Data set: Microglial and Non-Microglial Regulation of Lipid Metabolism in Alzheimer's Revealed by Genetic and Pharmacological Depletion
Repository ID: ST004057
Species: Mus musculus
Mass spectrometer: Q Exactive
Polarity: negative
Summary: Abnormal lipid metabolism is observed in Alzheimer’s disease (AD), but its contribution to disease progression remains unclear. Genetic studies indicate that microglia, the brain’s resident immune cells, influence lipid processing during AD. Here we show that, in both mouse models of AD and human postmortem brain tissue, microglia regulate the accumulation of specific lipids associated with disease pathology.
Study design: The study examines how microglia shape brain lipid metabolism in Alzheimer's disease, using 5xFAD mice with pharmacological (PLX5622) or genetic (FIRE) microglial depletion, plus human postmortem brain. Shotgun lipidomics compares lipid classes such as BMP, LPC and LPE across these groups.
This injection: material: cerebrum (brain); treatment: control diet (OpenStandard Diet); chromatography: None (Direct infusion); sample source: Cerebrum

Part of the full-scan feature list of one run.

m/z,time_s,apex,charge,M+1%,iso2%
959.922,53,3.8e4,-,-,-
713.491,53,3.0e4,-,-,-
568.437,53,3.0e4,-,-,-
902.635,53,2.9e4,-,-,-
778.899,53,2.8e4,-,-,-
677.446,53,2.5e4,-,-,-
598.430,53,2.5e4,-,-,-
712.438,53,2.5e4,-,-,-
629.489,53,2.4e4,-,-,-
894.886,53,1.9e4,-,-,-
796.444,53,1.9e4,-,-,-
710.444,53,6.1e4,-,-,-
851.429,53,2.7e4,-,-,-
658.948,54,3.2e4,-,-,-
777.561,54,1.5e4,-,-,-
608.951,55,5.1e4,-,-,-
833.927,55,4.2e4,-,-,-
957.921,55,2.9e4,-,-,-
943.800,55,2.1e4,-,-,-
673.551,55,2.1e4,-,-,-
876.585,55,1.9e4,-,-,-
650.401,55,1.8e4,-,-,-
791.935,55,3.2e4,-,-,-
807.931,55,2.2e4,-,-,-
794.947,55,1.5e4,-,-,-
791.932,57,3.8e4,-,-,-
762.519,57,1.8e4,-,-,-
683.936,58,2.7e4,-,-,-
604.948,58,1.9e4,-,-,-
723.475,59,1.9e4,-,-,-
609.452,59,1.6e4,-,-,-
704.942,60,1.7e4,-,-,-
861.891,60,1.6e4,-,-,-
586.494,60,2.6e4,-,-,-
910.935,60,2.0e4,-,-,-
667.322,60,1.9e4,-,-,-
719.466,60,1.9e4,-,-,-
725.434,60,1.8e4,-,-,-
843.529,60,1.8e4,-,-,-
796.444,60,1.7e4,-,-,-
